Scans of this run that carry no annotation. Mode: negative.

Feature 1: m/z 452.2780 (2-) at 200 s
52.4704 27
55.1039 32
60.8255 58
78.9583 32
83.1398 28
87.0172 30
140.0108 41
143.0109 43
196.0377 97
213.0140 102
215.6073 214
255.2330 999
405.3814 33
408.5120 34
452.2765 42

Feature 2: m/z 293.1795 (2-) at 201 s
60.8105 14
65.5362 14
71.8470 12
92.9945 25
96.9589 521
193.1589 41
218.8612 24
228.0260 12
229.0278 28
242.9861 20
244.9823 14
252.9891 35
272.9963 21
293.1792 999

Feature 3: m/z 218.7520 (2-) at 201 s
54.1848 212
56.2507 219
70.7870 217
87.5239 239
116.0162 227
132.9902 390
151.2296 253
154.9919 228
170.9883 460
178.9917 685
184.7499 232
190.9884 262
198.9814 999
198.9988 874
209.8881 227

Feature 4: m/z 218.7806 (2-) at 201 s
51.9319 164
60.6910 370
85.4386 181
96.1628 194
129.0697 208
154.9921 196
156.9348 185
170.9865 488
178.9931 905
190.9912 332
198.9806 927
198.9990 999

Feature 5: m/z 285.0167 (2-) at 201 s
52.5264 66
54.3051 79
54.4271 66
60.9914 139
85.5607 75
138.9429 84
178.9922 80
216.9891 144
244.9831 147
257.0214 999
264.9909 270

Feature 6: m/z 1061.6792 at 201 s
81.5069 527
255.2334 655
281.2494 999
345.5764 565
919.9078 625

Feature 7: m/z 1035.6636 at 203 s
224.0697 105
255.2324 999
480.3100 328
541.6055 62
705.4678 84

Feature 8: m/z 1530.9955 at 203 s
107.4463 128
115.2209 107
208.5886 109
217.0482 332
220.7548 122
255.2323 999
480.3074 430
541.3582 159
632.0335 134
739.8770 121
895.2185 110
1497.6003 133

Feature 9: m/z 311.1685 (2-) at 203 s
60.9934 31
66.1274 11
71.7423 11
82.9723 13
85.1631 11
98.9548 18
129.7108 10
131.7868 12
137.8928 12
159.0437 14
160.0337 14
183.0111 105
184.0203 15
250.9946 15
257.3302 12
270.9989 23
279.6698 13
282.9843 15
290.9825 58
293.4951 13
311.1687 999

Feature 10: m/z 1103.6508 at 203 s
109.9330 744
112.9847 999
144.9495 631
159.9681 665
172.9265 815
196.0610 699

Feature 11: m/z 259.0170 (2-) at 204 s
61.9813 7
66.2721 9
77.2339 8
143.0107 96
163.0170 26
174.9994 10
189.0168 10
190.9937 9
191.0118 7
192.9904 16
211.0167 36
213.0142 272
214.0172 10
217.9786 22
218.9860 13
238.9872 11
239.0140 63
257.0049 10
259.0178 999

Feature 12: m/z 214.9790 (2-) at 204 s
60.6384 192
91.6493 118
116.9945 161
128.9952 241
166.9924 441
167.0080 142
194.9875 999
195.0057 238
218.9398 266
218.9629 213

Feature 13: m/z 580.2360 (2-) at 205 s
60.6392 74
78.9580 999
102.5156 68
106.1695 69
107.0048 69
113.4282 76
152.9951 75
176.2024 67
210.0533 323
218.9642 185
224.0694 385
235.9888 79
255.2335 185
265.9911 89
314.0097 120
343.6628 75
367.0354 109
536.2443 285
541.7650 77
547.9595 83
559.0531 95

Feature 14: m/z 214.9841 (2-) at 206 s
60.6380 214
65.0745 129
128.9948 230
132.0496 158
159.7533 153
166.9921 728
167.0066 166
174.9999 248
176.9079 139
194.9867 999
195.0052 275
197.1166 191
200.2458 143
218.9627 411

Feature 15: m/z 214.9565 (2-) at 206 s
60.9893 221
60.9923 152
63.8639 147
65.8573 126
68.2257 127
81.0991 115
91.4726 133
111.2756 122
116.9950 188
128.9952 273
151.8377 132
166.9929 699
167.0086 156
177.1079 127
186.9991 151
194.9872 999
195.0063 325
197.1190 129

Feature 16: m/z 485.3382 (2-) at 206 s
60.8529 45
60.8561 41
90.9418 37
96.9586 60
102.4353 40
146.0193 38
171.4382 38
215.3767 106
215.4032 176
288.2923 999
295.7874 39
388.9451 43
444.9992 41

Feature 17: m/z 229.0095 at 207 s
215.0191 5
229.0094 999

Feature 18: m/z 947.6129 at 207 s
122.9896 243
255.2320 999
368.9609 200
452.2830 276
530.0198 193
559.1712 216
647.1938 214
660.4590 195
807.0292 204

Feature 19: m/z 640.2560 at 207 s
60.9876 999
68.8964 437
78.9579 936
302.1890 541
384.7141 481
473.1702 512
536.2495 603

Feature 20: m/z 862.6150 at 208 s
213.0145 999
290.7610 756
366.4368 850

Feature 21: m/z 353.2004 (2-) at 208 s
53.9656 32
65.5316 43
72.0790 34
80.2685 33
96.9590 328
141.2209 29
154.7402 39
216.4830 38
216.5239 70
228.9864 39
266.9875 48
292.9832 43
302.2360 87
312.9900 47
353.2004 999

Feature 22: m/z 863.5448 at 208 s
129.8858 414
149.8882 379
213.0143 999
445.9082 390
625.3286 401
804.6735 402

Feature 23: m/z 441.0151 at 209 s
63.9993 64
96.9591 153
168.9872 61
441.0162 999

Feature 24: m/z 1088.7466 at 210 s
139.1588 337
143.1177 572
155.0811 508
197.1287 999
302.2309 398

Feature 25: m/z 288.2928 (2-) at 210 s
60.6960 30
141.2306 28
170.1415 29
217.4043 83
248.9963 28
257.2226 26
258.4732 26
268.9836 44
288.2926 999
293.2738 29
302.1983 31

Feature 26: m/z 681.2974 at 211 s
60.9916 475
78.9577 999
79.9761 184
85.0244 196
105.1165 198
460.8755 198
681.3061 351

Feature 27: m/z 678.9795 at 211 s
60.9874 396
70.0841 168
114.9842 179
152.1686 186
166.9920 999
457.3644 218

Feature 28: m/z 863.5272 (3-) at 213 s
435.0217 999

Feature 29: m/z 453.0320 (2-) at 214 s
78.9578 62
140.0110 44
143.0102 11
152.9951 12
196.0375 119
213.0142 29
214.0481 24
255.2329 999
256.2364 238
453.0367 53

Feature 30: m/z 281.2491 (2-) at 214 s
58.8643 21
60.9905 57
78.5076 22
96.9579 26
120.3005 25
144.9625 26
200.7399 26
204.9872 24
216.9891 28
232.9828 30
239.5233 23
240.9898 188
261.0002 123
281.2486 999

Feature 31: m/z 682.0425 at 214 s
53.0023 286
60.9883 590
68.9231 285
74.0303 275
78.9579 592
143.0103 396
169.9426 300
196.1685 321
453.0330 999
606.2128 328
682.0403 388

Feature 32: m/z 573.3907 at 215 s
67.9337 34
78.9578 73
85.0541 32
96.9589 34
217.9592 59
217.9830 72
224.0692 62
288.2925 999
303.3371 41
313.9189 39
513.3694 166

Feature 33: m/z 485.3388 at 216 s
78.9580 49
96.9588 10
140.0110 43
152.9953 17
196.0378 113
214.0483 25
218.9645 17
288.2930 999
485.3445 53

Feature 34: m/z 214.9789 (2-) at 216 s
50.9173 139
52.2780 158
60.7074 189
63.2610 162
89.5111 140
116.9948 159
122.8934 428
125.8726 230
128.9953 285
138.2931 141
142.0984 165
146.5710 150
166.9922 486
186.4400 145
186.8971 341
194.9874 999
195.0057 269
217.1815 566
222.8291 142

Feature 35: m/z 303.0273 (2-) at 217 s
50.4401 111
53.1278 115
60.7055 181
66.2872 106
216.9893 304
217.1506 226
217.1764 291
242.9883 149
254.9854 146
256.0878 121
257.0225 999
262.9935 139
282.9793 233

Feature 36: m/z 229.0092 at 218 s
215.0130 6
229.0090 999

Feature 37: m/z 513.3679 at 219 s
71.0041 59
224.0686 96
288.2929 999
343.2630 77

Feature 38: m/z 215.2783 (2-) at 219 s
60.7803 202
62.2067 141
74.8497 122
112.0913 132
112.5970 133
120.8920 130
122.8934 598
125.8722 454
128.9945 333
148.2287 128
149.1423 129
151.8815 143
157.8617 158
166.9918 552
186.8974 489
194.9875 999

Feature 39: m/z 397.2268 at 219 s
62.9251 94
96.9589 360
135.8329 93
216.0547 567
302.1974 137
397.2264 999

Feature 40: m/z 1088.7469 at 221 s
101.0706 318
143.1183 531
144.1030 349
155.0815 556
197.1279 999
377.4241 312
714.1818 365

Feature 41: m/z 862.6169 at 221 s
60.9888 999
61.0893 532
169.2141 492
213.0130 912
747.6323 596

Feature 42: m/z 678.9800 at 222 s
60.9056 314
60.9087 187
140.1379 167
166.9926 813
203.0592 157
215.1073 999

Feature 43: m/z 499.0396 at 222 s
60.6939 273
143.7021 141
191.2575 149
213.0137 183
217.4475 184
217.4689 446
320.5117 142
376.2207 140
453.0351 999

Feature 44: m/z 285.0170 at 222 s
54.9530 68
58.0157 70
216.9886 123
244.9841 281
257.0215 999
264.9896 261

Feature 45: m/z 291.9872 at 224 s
60.6974 29
89.8066 30
124.7899 30
217.3293 117
228.0250 999
291.9872 957

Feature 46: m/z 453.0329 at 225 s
53.0238 59
78.9573 86
143.0100 140
196.0376 151
213.0138 371
255.2328 999
256.2364 182
383.0267 63
453.0347 555

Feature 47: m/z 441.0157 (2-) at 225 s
56.9534 77
60.8163 119
67.4898 67
75.0727 58
80.8317 53
90.8845 57
96.9589 159
110.8557 59
139.7752 71
146.2214 68
209.4364 62
215.6741 126
215.6992 235
242.2553 71
302.2329 61
341.1634 71
420.9942 103
441.0167 999

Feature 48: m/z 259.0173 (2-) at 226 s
50.9066 8
51.7335 8
58.7427 7
61.4104 8
63.6955 7
143.0103 100
152.7900 7
163.0166 26
171.0051 10
189.0164 10
190.9921 13
192.9887 15
211.0163 21
213.0140 261
214.0186 11
217.9934 25
218.9872 16
231.0259 10
238.9888 14
239.0148 59
257.0048 18
259.0174 999

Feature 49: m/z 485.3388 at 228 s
78.9581 46
96.9592 21
140.0110 48
196.0378 110
217.1684 37
288.2930 999
485.3451 50

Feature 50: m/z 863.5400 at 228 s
73.9117 437
147.9893 424
175.8152 475
213.0136 942
218.9397 603
218.9606 999
239.8490 549
426.4901 559
514.2756 439

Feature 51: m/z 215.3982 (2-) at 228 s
53.0423 154
58.4998 128
60.6396 181
61.3274 167
64.9518 143
76.8165 143
79.8028 131
109.7239 137
116.9951 154
119.4237 139
122.8937 572
125.8727 624
128.9950 316
166.9918 573
186.8968 412
194.9870 999
195.0055 255
218.9445 439

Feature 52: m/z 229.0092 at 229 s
229.0092 999

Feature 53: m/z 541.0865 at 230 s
60.9034 179
120.9420 118
153.1546 126
175.1498 125
213.0146 597
215.0899 733
215.1158 288
255.2337 398
497.0960 999
536.6049 141

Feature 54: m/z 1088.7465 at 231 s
143.1187 456
155.0820 750
197.1286 999
302.2336 492
1088.7324 483

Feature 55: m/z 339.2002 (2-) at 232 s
58.6370 18
60.9181 32
61.8385 20
84.0257 19
116.9271 19
123.9237 18
133.9871 19
158.7048 23
183.0121 118
215.0552 165
278.9851 32
298.9935 33
318.9831 44
339.2003 999

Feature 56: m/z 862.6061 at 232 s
60.9888 999
91.9630 339
102.1091 353
123.8597 330
199.0736 364
213.0141 614
221.0868 362

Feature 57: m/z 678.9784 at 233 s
51.2999 165
60.8643 387
64.7451 174
90.1625 193
98.3234 159
109.5586 165
143.2090 182
166.9915 631
215.3367 999
535.1658 166

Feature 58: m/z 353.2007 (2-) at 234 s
60.1949 41
60.7448 61
62.0943 41
96.9589 326
113.5773 41
140.8972 40
142.4288 34
212.5645 38
216.5025 180
228.3408 35
266.9844 51
312.9896 44
353.2003 999

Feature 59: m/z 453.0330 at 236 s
143.0102 309
213.0143 519
255.2326 279
367.3752 108
419.4125 124
453.0359 999

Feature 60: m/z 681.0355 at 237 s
87.0643 671
213.0140 999
235.2000 762
285.6962 679

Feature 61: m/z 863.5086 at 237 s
60.9879 869
142.8492 395
155.0107 368
213.0133 999
302.1874 749
328.0795 405
414.9117 404

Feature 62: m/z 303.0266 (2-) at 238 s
60.6384 136
76.0396 101
210.4386 108
216.9893 388
218.9683 277
234.9991 123
254.9842 123
257.0212 999
262.9936 153
282.9820 310

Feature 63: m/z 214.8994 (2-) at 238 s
54.9906 129
55.4131 171
75.1239 142
79.8893 144
96.7543 159
99.9545 155
112.2433 149
122.8931 891
125.5372 144
125.8717 341
128.9948 403
130.6433 170
166.9915 488
186.8972 764
194.9865 999
195.0058 227
213.2286 160
218.9561 340
218.9776 214
224.3627 150

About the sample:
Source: Mus musculus
Mass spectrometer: Thermo Q Exactive HF-X Orbitrap
Study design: Mice carrying the p53 K316P mutation, which shifts p53 toward the cytoplasm, show higher liver lipid levels. Liver lipidomics compared four wild type and four K316P mutant mice to probe the mechanism.
Extract: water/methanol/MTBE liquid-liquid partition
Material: liver
Strain: C57BL/6J
Method: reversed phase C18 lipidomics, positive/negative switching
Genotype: wild type
Data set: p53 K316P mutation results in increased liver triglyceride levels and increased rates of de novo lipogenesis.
